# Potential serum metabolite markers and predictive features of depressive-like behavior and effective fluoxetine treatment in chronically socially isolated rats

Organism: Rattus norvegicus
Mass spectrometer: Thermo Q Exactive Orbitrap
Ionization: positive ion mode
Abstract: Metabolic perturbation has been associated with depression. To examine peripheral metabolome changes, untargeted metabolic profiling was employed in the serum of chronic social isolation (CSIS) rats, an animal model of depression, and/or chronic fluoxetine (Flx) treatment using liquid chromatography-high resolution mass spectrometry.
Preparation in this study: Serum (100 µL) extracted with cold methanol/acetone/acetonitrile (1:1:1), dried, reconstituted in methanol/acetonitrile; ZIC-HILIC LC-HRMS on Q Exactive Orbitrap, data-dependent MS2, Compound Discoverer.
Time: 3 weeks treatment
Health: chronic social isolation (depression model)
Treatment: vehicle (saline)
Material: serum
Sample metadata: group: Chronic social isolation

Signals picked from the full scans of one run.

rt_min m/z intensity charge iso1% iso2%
11.20 86.0599 1.2e6 - - -
11.20 114.0548 4.3e5 - - -
11.20 398.0321 3.9e5 - - -
11.20 161.0917 3.5e5 - - -
11.20 129.1020 1.4e5 - - -
11.20 174.0871 1.2e5 - - -
11.20 149.9994 1.1e5 - - -
11.20 124.0876 9.9e4 - - -
11.20 170.0921 5.7e4 - - -
11.20 107.0602 4.7e4 - - -
11.25 215.0691 1.7e6 - - -
11.25 245.0795 7.4e5 - - -
11.25 162.0758 4.0e5 - - -
11.25 146.0808 3.7e5 - - -
11.25 112.0754 2.5e5 - - -
11.25 212.0946 1.2e5 - - -
11.25 160.0754 1.1e5 - - -
11.25 120.0908 4.6e4 - - -
11.31 496.3384 1.2e6 1 22 -
11.31 131.0813 9.4e5 - - -
11.31 520.3384 5.2e5 1 32 -
11.31 84.0442 4.4e5 - - -
11.31 524.3697 4.1e5 1 36 -
11.31 169.9853 3.5e5 - - -
11.31 544.3383 3.3e5 - - -
11.31 758.5668 2.2e5 1 48 -
11.31 522.3543 2.1e5 - - -
11.31 98.0597 1.5e5 - - -
11.31 97.0758 1.2e5 - - -
11.31 810.5954 1.0e5 - - -
11.31 782.5646 9.6e4 - - -
11.31 262.1277 7.3e4 - - -
11.31 241.0812 6.8e4 - - -
11.31 178.0857 6.0e4 - - -
11.36 90.0516 6.4e5 - - -
11.36 132.0672 5.1e5 - - -
11.36 90.0505 2.3e5 - - -
11.41 70.0651 6.5e5 - - -
11.41 83.0518 1.1e5 - - -
11.47 164.0289 1.4e6 - - -
11.47 134.0184 9.9e5 - - -
11.52 270.9769 1.4e6 1 10 -
11.52 104.9922 9.7e5 - - -
11.52 105.0459 8.4e5 - - -
11.52 771.3508 8.2e5 - - -
11.52 90.9728 7.2e5 - - -
11.52 669.3700 6.1e5 2 51 -
11.52 675.8753 5.4e5 - - -
11.52 873.3307 5.3e5 2 77 -
11.52 532.8938 4.7e5 - - -
11.52 90.9728 3.9e5 - - -
11.52 158.9707 3.7e5 - - -
11.52 64.0206 2.5e5 - - -
11.52 744.3641 2.3e5 - - -
11.52 778.3590 2.2e5 - - -
11.52 216.9221 2.1e5 - - -
11.52 573.8948 1.8e5 - - -
11.52 202.9899 1.8e5 - - -
11.52 105.0342 1.7e5 - - -
11.52 132.9869 1.4e5 - - -
11.52 226.9785 1.1e5 - - -
11.52 291.1655 1.0e5 - - -
11.52 80.9477 9.3e4 - - -
11.52 64.0073 9.3e4 - - -
11.52 539.9024 8.7e4 - - -
11.52 62.9816 7.4e4 - - -
11.52 393.2962 7.0e4 - - -
11.57 716.8771 1.6e6 1 15 -
11.57 64.0174 1.6e6 - - -
11.57 62.9865 1.2e6 - - -
11.57 140.0679 1.2e6 - - -
11.57 106.0391 1.1e6 - - -
11.57 784.8641 1.1e6 1 13 -
11.57 65.0128 1.0e6 - - -
11.57 852.8516 9.9e5 1 12 -
11.57 70.5405 9.3e5 - - -
11.57 811.8503 9.2e5 - - -
11.57 805.3438 9.0e5 2 51 -
11.57 777.8566 7.7e5 - - -
11.57 743.8630 6.9e5 - - -
11.57 737.3573 6.9e5 2 69 -
11.57 703.3638 6.8e5 - - -
11.57 839.3376 6.5e5 - - -
11.57 709.8693 6.5e5 - - -
11.57 845.8441 5.9e5 - - -
11.57 635.3764 5.4e5 - - -
11.57 641.8819 5.3e5 - - -
11.57 64.0190 4.2e5 - - -
11.57 173.0781 4.0e5 - - -
11.57 879.8359 4.0e5 - - -
11.57 82.0262 3.5e5 - - -
11.57 64.0196 3.3e5 - - -
11.57 85.6486 3.3e5 - - -
11.57 607.8881 3.3e5 - - -
11.57 184.0940 2.8e5 - - -
11.57 146.0185 2.7e5 - - -
11.57 678.9003 2.5e5 - - -
11.57 812.3509 2.5e5 - - -
11.57 567.3895 2.2e5 - - -
11.57 64.0020 2.1e5 - - -
11.57 746.8879 2.1e5 - - -
11.57 93.2026 2.0e5 - - -
11.57 90.7300 1.9e5 - - -
11.57 176.0292 1.9e5 - - -
11.57 107.7266 1.7e5 - - -
11.57 814.8753 1.6e5 - - -
11.57 642.3826 1.4e5 - - -
11.57 880.3377 1.4e5 - - -
11.57 124.7234 1.3e5 - - -
11.57 268.9612 1.3e5 - - -
11.57 882.8620 1.2e5 - - -
11.57 546.3515 1.2e5 - - -
11.57 73.7333 1.2e5 - - -
11.57 526.9317 1.0e5 - - -
11.57 458.9443 1.0e5 - - -
11.57 141.7201 9.2e4 - - -
11.57 215.1250 8.7e4 - - -
11.57 162.0499 8.4e4 - - -
11.57 81.0463 7.5e4 - - -
11.63 153.9906 1.0e6 - - -
11.63 64.0183 7.6e5 - - -
11.63 474.9389 5.4e5 - - -
11.63 406.9515 4.9e5 - - -
11.63 158.9584 4.4e5 - - -
11.63 217.1042 3.4e5 - - -
11.63 601.3828 3.2e5 2 65 -
11.63 105.0471 3.2e5 - - -
11.63 542.9266 3.1e5 - - -
11.63 610.9131 2.9e5 - - -
11.63 518.3203 2.3e5 - - -
11.63 64.0122 2.2e5 - - -
11.63 160.0754 1.7e5 - - -
11.63 90.9814 1.6e5 - - -
11.63 662.9045 1.3e5 - - -
11.63 594.9174 1.2e5 - - -
11.63 226.9155 1.1e5 - - -
11.63 158.9530 1.0e5 - - -
11.63 176.0657 9.9e4 - - -
11.63 83.0214 7.1e4 - - -
11.63 231.1201 7.1e4 - - -
11.63 261.1300 7.0e4 - - -
11.68 105.0382 6.9e5 - - -
11.68 90.9795 5.2e5 - - -
11.68 798.8744 2.0e5 - - -
11.68 105.0297 1.7e5 - - -
11.68 132.0083 1.6e5 - - -
11.68 105.0507 1.3e5 - - -
11.68 90.9665 1.1e5 - - -
11.68 724.8739 9.9e4 - - -
11.68 105.0311 9.6e4 - - -
11.68 90.9866 7.1e4 - - -
11.74 621.9294 1.4e6 - - -
11.74 689.9165 1.1e6 - - -
11.74 757.9037 1.0e6 - - -
11.74 825.8907 9.3e5 - - -
11.74 260.0111 6.7e5 - - -
11.74 151.0476 5.4e5 - - -
11.74 134.0072 1.3e5 - - -
11.74 70.5401 1.1e5 - - -
11.79 231.1699 5.3e5 - - -
11.79 365.1049 3.3e5 - - -
11.79 64.0229 1.8e5 - - -
11.79 242.9248 1.1e5 - - -
11.79 131.0813 6.3e4 - - -
11.85 885.9404 6.1e5 - - -
11.85 875.4506 6.0e5 1 18 -
11.85 897.4327 2.9e5 - - -
11.85 181.0080 1.0e5 - - -
11.90 863.9583 5.4e5 2 100 -
11.90 852.9676 5.0e5 2 99 -
11.90 76.0390 2.2e5 - - -
11.90 241.0289 9.1e4 - - -
11.90 83.0804 8.1e4 - - -
11.95 255.9773 7.8e5 - - -
11.95 274.0591 6.8e5 - - -
11.95 186.1057 5.1e5 - - -
11.95 191.1022 2.9e5 - - -
11.95 122.0711 4.8e4 - - -
12.01 151.0475 1.2e6 - - -
12.01 148.0732 7.4e5 - - -
12.01 170.0613 7.0e5 - - -
12.01 192.0370 4.4e5 - - -
12.01 152.0315 4.4e5 - - -
12.01 132.0539 3.6e5 - - -
12.01 80.0494 1.3e5 - - -
12.01 268.9822 1.1e5 - - -
12.01 107.0602 7.1e4 - - -
12.06 210.0166 1.6e6 - - -
12.06 149.0264 6.2e5 - - -
12.06 88.0755 6.2e5 - - -
12.06 117.0656 5.2e5 - - -
12.06 158.1173 1.6e5 - - -
12.06 568.1831 1.1e5 - - -
12.06 542.3202 1.0e5 - - -
12.06 234.0764 7.8e4 - - -
12.06 782.5671 7.2e4 - - -
12.06 110.0268 6.1e4 - - -
12.06 175.1074 5.9e4 - - -
12.06 94.0619 5.3e4 - - -
12.06 180.0652 4.1e4 - - -
12.06 73.0840 3.2e4 - - -
12.12 167.0562 2.6e5 - - -
12.12 239.0134 1.2e5 - - -
12.12 126.0218 9.2e4 - - -
12.12 780.5488 5.1e4 - - -
12.12 130.0649 5.0e4 - - -
12.17 74.0236 2.5e5 - - -
12.17 546.3519 8.6e4 - - -
12.17 133.0636 6.2e4 - - -
12.17 545.3414 3.7e4 - - -
12.17 125.0758 3.1e4 - - -
12.22 132.0765 1.2e6 - - -
12.22 173.0918 9.9e5 - - -
12.22 87.0551 7.8e5 - - -
12.22 150.0758 6.7e5 - - -
12.22 116.0340 4.7e5 - - -
12.22 127.0864 4.5e5 - - -
12.22 496.3387 3.8e5 1 31 -
12.22 277.0376 3.7e5 - - -
12.22 203.1023 3.1e5 - - -
12.22 304.0483 3.0e5 - - -
12.22 165.0877 2.9e5 - - -
12.22 107.0469 2.3e5 - - -
12.22 189.0866 1.5e5 - - -
12.22 520.3388 1.5e5 1 28 -
12.22 154.0205 1.1e5 - - -
12.22 157.0605 1.1e5 - - -
12.22 138.0546 9.4e4 - - -
12.22 92.0463 9.3e4 - - -
12.22 176.1027 8.9e4 - - -
12.22 165.9874 6.4e4 - - -
12.22 200.9954 6.2e4 - - -
12.22 808.5791 4.1e4 - - -
12.22 760.5789 3.5e4 - - -
12.22 134.0809 3.4e4 - - -
12.28 144.9819 8.7e5 - - -
12.28 120.0653 6.5e5 1 5 -
12.28 141.1132 4.6e5 - - -
12.28 146.0809 3.6e5 - - -
12.28 896.4834 2.4e5 2 108 -
12.28 252.1072 9.1e4 - - -
12.28 234.0967 9.0e4 - - -
12.28 195.0568 6.8e4 - - -
12.28 331.1103 5.5e4 - - -
12.28 342.3356 5.1e4 - - -
12.28 299.1822 4.4e4 - - -
12.28 177.1343 2.8e4 - - -
12.28 238.1149 2.8e4 - - -
12.33 178.0084 4.6e5 - - -
12.33 183.0189 9.2e4 - - -
12.39 88.0755 6.7e5 - - -
12.39 199.9903 1.4e5 - - -
12.39 124.0887 1.1e5 - - -
12.39 157.0057 7.3e4 - - -
12.39 267.9773 5.0e4 - - -
12.39 212.0949 2.3e4 - - -
12.45 120.0654 5.4e5 - - -
12.45 142.1166 3.9e4 - - -
12.45 523.3573 2.2e4 - - -
12.50 60.0558 5.2e5 - - -
12.50 164.0916 3.0e5 - - -
12.50 309.1285 2.4e5 1 12 -
12.50 226.9510 1.5e5 - - -
12.50 310.1124 7.7e4 - - -
12.50 100.0391 4.2e4 - - -
12.50 292.1018 2.6e4 - - -
12.50 145.0969 2.3e4 - - -
12.56 229.1178 9.2e5 1 10 -
12.56 84.0806 5.4e5 - - -
12.56 212.1001 1.6e5 - - -
12.56 135.0026 1.4e5 - - -
12.56 860.4686 5.3e4 - - -
12.56 270.9769 5.0e4 - - -
12.56 284.3304 4.3e4 - - -
12.56 107.9667 3.9e4 - - -
12.56 291.1179 3.4e4 - - -
12.56 216.9224 3.2e4 - - -
12.56 362.9253 2.8e4 - - -
12.56 115.0540 2.7e4 - - -
12.61 113.1071 7.9e5 1 6 -
12.61 129.1020 5.1e5 1 7 -
12.61 402.1254 3.5e5 1 17 7
12.61 302.2066 1.7e5 1 16 -
12.61 406.1324 7.5e4 - - -
12.61 155.0803 2.6e4 - - -
12.61 210.0572 2.6e4 - - -
12.61 95.0562 1.8e4 - - -
12.67 120.0653 4.7e5 - - -
12.67 242.1022 2.4e4 - - -
12.73 74.0963 1.3e6 - - -
12.73 220.0664 7.2e5 1 6 -
12.73 395.1615 2.0e5 - - -
12.73 160.0731 1.7e5 - - -
12.73 141.0656 1.7e5 - - -
12.73 153.0634 1.1e5 - - -
12.73 181.0588 9.6e4 - - -
12.73 130.0972 9.4e4 - - -
12.73 142.0496 7.2e4 - - -
12.73 128.0618 2.7e4 - - -
12.73 109.0714 2.5e4 - - -
12.73 170.1172 1.9e4 - - -
12.78 70.0651 8.8e5 - - -
12.78 214.0584 7.5e5 - - -
12.78 84.0806 5.6e5 - - -
12.78 83.0579 4.8e5 - - -
12.78 74.0599 4.7e5 - - -
12.78 115.0864 3.7e5 - - -
12.78 177.1001 3.5e5 - - -
12.78 146.0809 3.0e5 - - -
12.78 114.0548 2.9e5 - - -
12.78 200.1026 2.2e5 - - -
12.78 177.0867 1.8e5 - - -
12.78 271.0481 1.3e5 - - -
12.78 83.0399 6.7e4 - - -
12.78 133.0315 3.6e4 - - -
12.78 388.3410 2.0e4 - - -
12.84 154.9899 7.3e5 1 4 -
12.84 141.1132 5.0e5 - - -
12.84 76.0392 4.8e5 - - -
12.84 180.0215 2.0e5 - - -
12.84 196.0165 1.8e5 - - -
12.84 288.0740 1.7e5 - - -
12.84 141.9831 1.1e5 - - -
12.84 286.1389 1.0e5 - - -
12.84 153.0107 8.7e4 - - -
12.84 191.0659 8.3e4 - - -
12.84 110.0599 8.3e4 - - -
12.84 128.9505 7.2e4 - - -
12.84 354.9311 6.1e4 - - -
12.84 183.0096 5.5e4 - - -
12.84 137.9872 5.1e4 - - -
12.84 288.1910 4.4e4 - - -
12.84 103.9550 4.4e4 - - -
12.84 165.0463 2.4e4 - - -
12.84 137.0707 2.1e4 - - -
12.84 139.1228 2.0e4 - - -
12.89 146.9801 7.8e5 1 4 -
12.89 138.9951 5.7e5 - - -
12.89 224.0112 3.5e5 - - -
12.89 401.1732 1.8e5 - - -
12.89 223.9879 1.7e5 - - -
12.89 270.0635 1.4e5 - - -
12.89 83.0518 9.7e4 - - -
12.89 195.9931 4.9e4 - - -
12.89 167.9983 4.5e4 - - -
12.89 143.0812 4.3e4 - - -
12.89 310.0559 4.1e4 - - -
12.89 152.9946 3.6e4 - - -
12.89 81.0481 3.5e4 - - -
12.89 172.0964 2.5e4 - - -
12.89 200.1277 2.2e4 - - -
12.89 82.0651 2.1e4 - - -
12.95 89.0686 2.2e5 - - -
12.95 175.0711 1.3e5 - - -
12.95 314.1226 1.3e5 - - -
12.95 368.4241 2.8e4 - - -
13.00 403.2289 1.6e6 1 16 -
13.00 240.0781 8.3e5 1 14 38
13.00 238.0446 5.9e5 - - -
13.00 120.0653 4.4e5 - - -
13.00 146.0809 3.4e5 - - -
13.00 270.0998 3.3e5 - - -
13.00 260.0264 2.9e5 - - -
13.00 266.1591 2.9e5 - - -
13.00 60.0446 2.2e5 - - -
13.00 180.0863 1.3e5 - - -
13.00 124.0998 1.0e5 - - -
13.00 425.2109 7.8e4 - - -
13.00 195.0035 6.1e4 - - -
13.00 81.0472 5.4e4 - - -
13.00 268.1020 5.1e4 - - -
13.00 160.0755 4.8e4 - - -
13.00 138.0911 4.8e4 - - -
13.00 267.1712 4.4e4 - - -
13.00 834.8868 3.8e4 2 86 -
13.00 250.0914 3.7e4 - - -
13.00 129.1044 3.6e4 - - -
13.00 228.2681 3.1e4 - - -
13.00 154.0859 3.0e4 - - -
13.00 320.1630 2.9e4 - - -
13.00 256.1748 2.9e4 - - -
13.00 154.0583 2.8e4 - - -
13.00 192.1016 2.6e4 - - -
13.00 168.0652 2.6e4 - - -
13.00 132.0805 2.4e4 - - -
13.00 519.3234 2.4e4 - - -
13.00 122.0598 2.3e4 - - -
13.00 205.0968 2.1e4 - - -
13.00 394.3001 1.8e4 - - -
13.06 276.1183 1.6e6 1 10 -
13.06 104.1068 1.5e6 - - -
13.06 298.1002 2.1e5 - - -
13.06 305.1447 1.5e5 - - -
13.06 320.0821 7.1e4 - - -
13.06 130.0609 2.7e4 - - -
13.06 156.1016 2.1e4 - - -
13.11 72.0807 5.2e5 - - -
13.11 235.0920 3.5e5 - - -
13.11 126.0547 6.3e4 - - -
13.11 83.0812 5.3e4 - - -
